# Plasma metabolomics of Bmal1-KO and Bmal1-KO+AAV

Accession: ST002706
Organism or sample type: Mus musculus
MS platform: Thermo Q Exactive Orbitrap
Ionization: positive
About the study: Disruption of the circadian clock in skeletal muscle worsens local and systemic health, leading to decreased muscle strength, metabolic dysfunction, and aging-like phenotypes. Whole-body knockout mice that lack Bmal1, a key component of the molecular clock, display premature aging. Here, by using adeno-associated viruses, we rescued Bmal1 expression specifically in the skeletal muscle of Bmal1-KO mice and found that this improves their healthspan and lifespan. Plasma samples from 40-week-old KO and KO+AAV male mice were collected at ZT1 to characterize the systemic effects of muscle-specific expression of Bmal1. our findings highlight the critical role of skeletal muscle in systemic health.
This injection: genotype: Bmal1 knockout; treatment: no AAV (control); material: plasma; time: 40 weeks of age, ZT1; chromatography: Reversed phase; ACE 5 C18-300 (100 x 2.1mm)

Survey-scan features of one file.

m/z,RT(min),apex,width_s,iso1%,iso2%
148.096,1.09,7.4e5,5,6,-
175.071,1.09,2.0e5,3,-,-
125.096,1.09,2.0e5,8,-,-
111.080,1.09,1.6e5,7,-,-
90.055,1.09,1.6e5,4,-,-
181.033,1.09,1.1e5,6,-,-
70.013,1.09,1.4e5,5,-,-
165.090,1.09,1.0e5,5,-,-
158.044,1.09,9.5e4,2,-,-
278.123,1.10,1.7e5,3,-,-
367.989,1.10,1.7e5,5,-,-
135.080,1.10,1.0e5,10,-,-
87.044,1.10,3.4e5,1,-,-
275.171,1.10,3.1e5,2,-,-
109.032,1.10,1.6e5,2,-,-
261.181,1.10,1.6e5,2,-,-
287.197,1.10,1.2e5,1,-,-
305.206,1.10,1.0e5,2,-,-
239.162,1.10,9.9e4,6,-,-
109.065,1.10,9.5e4,6,-,-
189.123,1.11,4.8e5,2,8,-
128.070,1.12,5.4e5,3,-,-
83.022,1.12,4.7e5,2,-,-
145.049,1.12,2.0e5,5,-,-
146.044,1.12,3.7e5,3,-,-
99.531,1.12,3.2e5,4,-,-
128.034,1.12,2.0e5,2,-,-
138.599,1.12,1.1e5,2,-,-
200.097,1.12,3.5e5,2,20,-
88.023,1.12,3.3e5,4,-,-
158.002,1.12,2.2e5,7,-,-
157.083,1.12,1.7e5,5,-,-
128.019,1.13,5.4e5,8,13,18
157.010,1.13,2.4e5,2,-,-
153.127,1.13,1.9e5,8,-,-
418.154,1.13,1.7e5,4,21,-
136.021,1.13,1.1e5,6,-,-
158.961,1.13,1.5e5,3,-,-
186.980,1.13,1.3e5,4,-,-
238.118,1.13,9.7e4,1,-,-
182.985,1.13,8.6e5,4,-,-
184.985,1.13,3.7e5,5,-,-
110.009,1.13,3.1e5,7,-,-
172.956,1.13,3.0e5,4,-,-
84.960,1.13,1.8e5,6,-,-
244.128,1.13,1.3e5,2,-,-
103.076,1.13,1.0e5,8,-,-
90.526,1.14,4.7e5,6,-,-
148.060,1.14,4.4e5,2,-,-
120.023,1.14,2.1e5,6,-,-
98.984,1.14,1.1e5,3,-,-
141.127,1.14,1.0e5,5,-,-
141.065,1.14,5.8e5,2,-,-
146.081,1.14,5.1e5,2,-,-
113.060,1.14,4.4e5,2,-,-
131.929,1.14,3.7e5,2,-,-
171.062,1.14,3.7e5,2,-,-
170.042,1.14,2.8e5,2,-,-
143.958,1.14,2.7e5,5,-,-
106.050,1.14,1.9e5,2,-,-
85.065,1.14,1.3e5,6,-,-
279.157,1.14,1.2e5,7,-,-
229.118,1.14,1.0e5,2,-,-
160.964,1.14,1.0e5,1,-,-
113.964,1.14,3.2e5,2,-,-
279.191,1.14,1.2e5,3,-,-
190.107,1.15,7.0e5,2,-,-
176.127,1.15,4.7e5,2,-,-
202.038,1.15,1.4e5,5,-,-
249.155,1.15,5.0e5,7,-,-
463.087,1.15,4.1e5,3,-,-
338.064,1.15,1.2e5,1,-,-
212.104,1.16,3.6e5,3,-,-
359.042,1.16,2.9e5,3,-,-
131.117,1.16,1.7e5,1,-,-
257.146,1.16,1.6e5,1,-,-
100.076,1.16,1.5e5,2,-,-
257.074,1.16,5.7e5,3,-,-
199.068,1.16,1.7e5,3,-,-
211.068,1.16,1.3e5,9,-,-
141.071,1.17,7.4e5,3,-,-
73.078,1.17,6.9e5,3,-,-
544.167,1.17,5.2e5,2,-,-
403.174,1.17,4.7e5,1,-,-
289.083,1.17,1.1e5,2,-,-
246.089,1.18,6.1e5,3,21,-
87.044,1.18,6.0e5,23,-,-
127.032,1.18,3.6e5,2,-,-
457.166,1.18,3.6e5,2,-,-
406.162,1.18,1.3e5,2,-,-
497.136,1.18,1.1e5,2,-,-
156.042,1.18,4.3e5,4,-,-
390.190,1.18,2.6e5,3,-,-
148.097,1.18,3.3e5,3,-,-
229.087,1.18,2.2e5,2,-,-
481.165,1.19,3.6e5,2,-,-
135.096,1.19,2.5e5,3,-,-
232.101,1.19,1.7e5,3,-,-
134.044,1.19,2.8e5,9,-,-
274.084,1.19,1.9e5,1,-,-
263.123,1.20,5.0e5,3,-,-
139.963,1.20,5.1e5,2,-,-
131.929,1.20,4.9e5,3,-,-
347.015,1.20,4.7e5,3,-,-
184.985,1.20,4.5e5,5,-,-
172.956,1.20,4.3e5,3,-,-
143.958,1.20,4.0e5,4,-,-
218.010,1.20,3.6e5,2,-,-
149.940,1.20,2.9e5,1,-,-
140.961,1.20,2.6e5,1,-,-
223.988,1.20,2.0e5,1,-,-
129.054,1.20,1.9e5,3,-,-
130.008,1.20,2.5e5,4,-,-
245.160,1.20,1.1e5,1,-,-
143.031,1.21,3.5e5,3,-,-
127.039,1.21,2.0e5,27,-,-
166.026,1.21,1.6e5,4,-,-
129.065,1.21,1.2e5,6,-,-
125.986,1.21,5.0e5,5,-,-
158.002,1.21,2.5e5,4,-,-
120.065,1.21,1.7e5,10,-,-
75.044,1.21,1.6e5,3,-,-
178.090,1.21,1.4e5,8,-,-
95.086,1.21,1.4e5,4,-,-
88.040,1.21,1.3e5,13,-,-
105.033,1.21,1.2e5,17,-,-
113.024,1.21,9.5e4,3,-,-
84.960,1.22,2.0e5,4,-,-
70.013,1.22,1.6e5,3,-,-
238.073,1.22,1.4e5,2,-,-
143.081,1.22,1.2e5,6,-,-
71.050,1.22,1.0e5,64,-,-
239.099,1.22,1.1e5,2,-,-
307.113,1.23,3.6e5,5,20,-
129.102,1.23,1.6e5,2,-,-
154.967,1.23,9.4e4,3,-,-
90.526,1.23,6.5e5,4,-,-
73.029,1.23,1.5e5,3,-,-
105.003,1.23,9.5e4,3,-,-
79.018,1.23,6.6e5,4,-,-
128.019,1.23,6.6e5,4,13,19
101.003,1.23,1.2e5,2,-,-
405.190,1.23,1.1e5,3,-,-
102.971,1.23,1.1e5,3,-,-
121.072,1.23,9.5e4,5,-,-
171.076,1.24,5.7e5,3,9,-
158.961,1.24,4.0e5,4,-,-
88.023,1.24,3.8e5,2,-,-
110.009,1.24,3.3e5,4,10,15
99.531,1.24,3.3e5,2,-,-
120.023,1.24,2.8e5,4,-,-
130.966,1.24,1.9e5,4,-,-
175.031,1.24,1.7e5,3,-,-
151.034,1.24,9.5e4,2,-,-
79.022,1.24,2.0e5,2,-,-
143.996,1.24,1.6e5,3,-,-
317.054,1.24,9.9e4,6,-,-
148.977,1.24,1.4e5,3,-,-
111.044,1.24,1.2e5,19,-,-
161.969,1.25,2.6e5,4,-,-
104.071,1.25,2.5e5,3,-,-
126.052,1.25,1.5e5,2,-,-
293.180,1.25,5.7e5,2,10,-
132.102,1.25,3.4e5,3,-,-
157.024,1.26,5.1e5,3,8,-
173.042,1.26,2.7e5,2,-,-
371.018,1.26,1.0e5,6,-,-
173.092,1.26,5.1e5,2,10,-
265.022,1.26,2.7e5,5,-,-
133.050,1.26,1.7e5,3,-,-
346.008,1.27,7.2e5,14,-,-
159.013,1.27,4.0e5,6,-,-
205.118,1.27,3.4e5,2,13,-
187.107,1.27,3.2e5,2,-,-
100.040,1.27,2.1e5,3,-,-
128.525,1.27,1.6e5,4,-,-
129.055,1.27,1.4e5,6,-,-
74.024,1.27,7.2e5,2,-,-
110.012,1.27,4.1e5,4,-,-
170.078,1.27,4.0e5,2,-,-
119.519,1.27,2.2e5,4,-,-
162.013,1.27,1.6e5,3,-,-
102.092,1.27,1.1e5,64,-,-
153.013,1.27,1.0e5,6,-,-
76.040,1.27,8.5e5,3,-,-
91.039,1.27,7.1e5,3,-,-
132.025,1.27,6.4e5,4,-,-
83.022,1.27,3.7e5,17,-,-
249.044,1.27,3.2e5,4,22,-
219.133,1.27,2.5e5,3,-,-
141.030,1.27,1.9e5,4,-,-
191.022,1.27,1.1e5,4,-,-
122.537,1.27,1.1e5,4,-,-
315.018,1.28,1.5e5,4,-,-
188.128,1.28,1.1e5,2,-,-
126.022,1.28,1.6e5,8,-,-
92.013,1.28,1.2e5,5,-,-
219.017,1.28,5.7e5,5,-,-
337.013,1.28,2.2e5,8,21,-
295.059,1.28,2.0e5,4,-,-
225.034,1.28,1.2e5,4,-,-
237.027,1.29,4.1e5,5,-,-
146.996,1.29,3.0e5,6,-,-
201.006,1.29,4.3e5,4,-,-
221.050,1.29,4.0e5,4,-,-
128.986,1.29,2.6e5,6,-,-
165.007,1.29,2.1e5,6,-,-
203.040,1.29,2.3e5,4,-,-
205.987,1.29,2.2e5,5,-,-
110.975,1.29,1.7e5,6,-,-
226.987,1.29,1.5e5,5,-,-
98.984,1.29,1.1e5,16,-,-
234.989,1.30,8.4e5,4,-,-
111.029,1.30,3.2e5,4,-,-
236.989,1.30,2.3e5,4,-,-
227.010,1.30,2.3e5,2,-,-
231.989,1.30,2.3e5,4,21,-
175.045,1.30,2.2e5,4,-,-
188.983,1.30,1.7e5,3,-,-
191.966,1.30,1.3e5,4,-,-
131.974,1.30,1.1e5,4,-,-
130.526,1.30,3.6e5,5,-,-
98.512,1.30,3.5e5,2,-,-
208.974,1.30,2.2e5,4,-,-
162.968,1.30,2.1e5,6,-,-
139.531,1.30,1.9e5,5,-,-
188.968,1.30,1.8e5,4,-,-
99.512,1.30,1.7e5,2,-,-
189.980,1.30,1.6e5,4,-,-
229.011,1.30,1.5e5,4,-,-
113.964,1.31,9.1e5,3,-,-
171.016,1.31,2.2e5,3,-,-
152.068,1.31,6.6e5,4,-,-
157.990,1.31,3.5e5,3,-,-
144.957,1.31,3.2e5,5,-,-
115.964,1.31,1.8e5,2,-,-
192.963,1.31,1.4e5,5,-,-
183.989,1.31,1.2e5,3,-,-
287.096,1.32,1.7e5,2,-,-
142.962,1.32,1.0e5,3,-,-
174.991,1.32,8.1e5,7,6,-
177.024,1.32,5.1e5,6,-,-
239.161,1.32,9.7e4,63,-,-
94.515,1.32,9.4e4,6,-,-
188.022,1.32,1.7e5,8,-,-
198.084,1.33,1.2e5,3,-,-
156.076,1.33,1.1e5,9,-,-
171.076,1.33,4.9e5,2,9,-
193.001,1.33,2.9e5,7,-,-
223.063,1.33,1.2e5,79,-,-
134.117,1.33,6.7e5,3,5,-
103.521,1.33,6.5e5,8,-,-
318.094,1.33,3.8e5,3,17,9
179.013,1.33,2.3e5,6,-,-
170.012,1.33,2.1e5,7,-,-
219.097,1.33,1.7e5,2,-,-
151.111,1.33,1.6e5,65,-,-
151.018,1.34,1.7e5,6,-,-
220.182,1.34,1.5e5,63,-,-
152.002,1.34,1.5e5,7,-,-
234.133,1.34,1.3e5,3,-,-
212.102,1.35,1.2e5,2,-,-
175.031,1.36,1.1e5,8,-,-
95.016,1.36,2.2e5,2,-,-
132.102,1.37,7.9e5,3,6,-
129.055,1.37,1.2e5,3,-,-
146.021,1.37,1.4e5,3,-,-
163.047,1.37,1.9e5,3,-,-
95.061,1.37,1.3e5,3,-,-
227.079,1.38,1.2e5,3,-,-
211.104,1.39,2.1e5,3,-,-
246.144,1.39,1.8e5,3,-,-
244.110,1.39,2.0e5,3,-,-
126.091,1.39,1.3e5,3,-,-
144.102,1.39,4.2e5,3,6,-
129.054,1.39,1.2e5,4,-,-
177.039,1.40,2.5e5,3,-,-
140.961,1.41,1.2e5,3,-,-
148.042,1.41,7.2e5,5,13,5
172.060,1.41,1.5e5,3,-,-
174.112,1.41,1.0e5,4,-,-
211.068,1.41,4.6e5,3,8,-
130.050,1.41,2.2e5,5,-,-
133.561,1.41,1.2e5,3,-,-
122.071,1.43,5.0e5,3,6,-
144.047,1.43,1.4e5,4,-,-
163.964,1.43,1.2e5,7,-,-
157.974,1.43,1.4e5,4,-,-
127.050,1.43,1.2e5,3,-,-
82.537,1.43,1.1e5,11,-,-
85.029,1.44,2.3e5,64,-,-
188.102,1.44,9.9e4,3,-,-
124.039,1.46,1.4e5,7,-,-
130.008,1.47,3.2e5,54,-,-
173.055,1.47,3.4e5,3,-,-
231.097,1.47,5.3e5,3,10,-
158.002,1.47,3.4e5,54,-,-
70.013,1.47,1.6e5,8,-,-
195.037,1.48,3.4e5,3,-,-
211.011,1.48,1.2e5,2,-,-
154.966,1.48,1.1e5,53,-,-
117.055,1.48,2.1e5,66,-,-
159.138,1.48,1.8e5,65,-,-
322.106,1.49,1.7e5,2,-,-
110.009,1.49,4.1e5,53,12,18
83.061,1.49,2.7e5,22,-,-
154.058,1.49,1.5e5,4,-,-
87.027,1.49,1.3e5,3,-,-
171.137,1.49,1.3e5,64,-,-
302.120,1.49,4.2e5,3,17,-
194.022,1.49,2.3e5,3,-,-
166.053,1.49,2.0e5,3,-,-
134.031,1.49,1.7e5,3,-,-
188.013,1.50,1.5e5,3,-,-
136.047,1.50,1.1e5,4,-,-
74.024,1.50,2.0e5,3,-,-
372.101,1.50,1.2e5,66,-,-
167.106,1.50,1.2e5,62,-,-
243.083,1.50,1.1e5,3,-,-
165.091,1.50,9.8e4,62,-,-
135.044,1.50,5.7e5,3,-,-
285.047,1.50,4.0e5,3,11,-
156.063,1.50,2.4e5,11,-,-
148.043,1.50,1.7e5,2,-,-
152.070,1.51,8.4e5,3,12,-
74.061,1.51,1.1e5,11,-,-
131.106,1.51,9.8e4,63,-,-
247.092,1.51,6.8e5,3,8,-
153.091,1.51,2.3e5,65,-,-
70.013,1.51,2.0e5,4,-,-
157.122,1.51,1.9e5,63,-,-
171.149,1.51,1.0e5,63,-,-
171.101,1.51,9.8e4,46,-,-
163.111,1.51,3.0e5,63,-,-
215.042,1.51,2.9e5,2,-,-
129.127,1.51,2.5e5,80,-,-
155.106,1.51,2.2e5,80,-,-
199.169,1.51,2.2e5,64,-,-
127.075,1.51,1.7e5,64,-,-
326.137,1.51,1.2e5,2,-,-
183.080,1.51,1.1e5,63,-,-
123.080,1.51,9.6e4,28,-,-
111.081,1.52,1.5e5,63,-,-
139.039,1.52,1.3e5,52,-,-
207.174,1.52,1.1e5,63,-,-
253.179,1.52,1.1e5,64,-,-
143.106,1.52,3.0e5,86,12,-
145.122,1.52,2.3e5,66,-,-
125.096,1.52,2.2e5,64,-,-
141.127,1.52,1.0e5,63,-,-
169.122,1.52,1.6e5,64,-,-
131.081,1.53,2.2e5,4,-,-
143.031,1.53,1.4e5,3,-,-
138.052,1.53,1.2e5,14,-,-
176.055,1.55,1.3e5,4,-,-
134.044,1.55,1.0e5,5,-,-
179.045,1.57,2.4e5,3,-,-
209.055,1.57,9.0e5,3,9,-
155.045,1.57,3.4e5,3,7,-
136.062,1.57,2.3e5,3,-,-
283.032,1.57,1.9e5,4,-,-
232.117,1.57,1.8e5,4,11,-
163.545,1.57,1.2e5,3,-,-
160.026,1.57,1.0e5,4,-,-
171.534,1.57,3.3e5,3,-,-
135.101,1.57,1.1e5,63,-,-
229.118,1.58,3.4e5,4,12,-
131.034,1.58,9.9e4,7,-,-
225.090,1.59,1.2e5,3,-,-
129.052,1.61,5.3e5,3,4,-
99.531,1.63,6.0e5,44,-,-
128.070,1.63,2.4e5,4,-,-
186.112,1.63,6.8e5,4,10,-
257.146,1.63,2.0e5,9,14,-
156.042,1.64,5.1e5,12,-,-
154.097,1.65,3.1e5,3,7,-
164.068,1.65,1.5e5,5,-,-
100.040,1.65,1.1e5,8,-,-
142.086,1.66,4.2e5,5,9,-
149.023,1.67,1.9e5,65,-,-
236.058,1.69,2.0e5,3,-,-
263.171,1.69,9.5e4,3,-,-
124.052,1.70,1.8e5,3,-,-
217.129,1.71,1.5e5,3,-,-
509.159,1.72,7.6e5,3,21,4
487.177,1.72,7.4e5,2,23,5
221.101,1.72,2.0e5,3,12,-
266.074,1.72,8.4e5,4,11,-
383.152,1.72,7.1e5,5,18,-
243.083,1.72,2.5e5,4,-,-
136.036,1.72,2.4e5,4,-,-
197.053,1.72,2.0e5,4,-,-
282.048,1.72,1.8e5,5,-,-
129.066,1.72,1.5e5,4,-,-
486.168,1.72,9.7e4,3,-,-
348.069,1.74,6.2e5,4,11,-
131.034,1.75,1.9e5,4,-,-
312.110,1.76,3.5e5,4,14,-
145.049,1.76,2.5e5,4,-,-
151.035,1.77,1.3e5,53,-,-
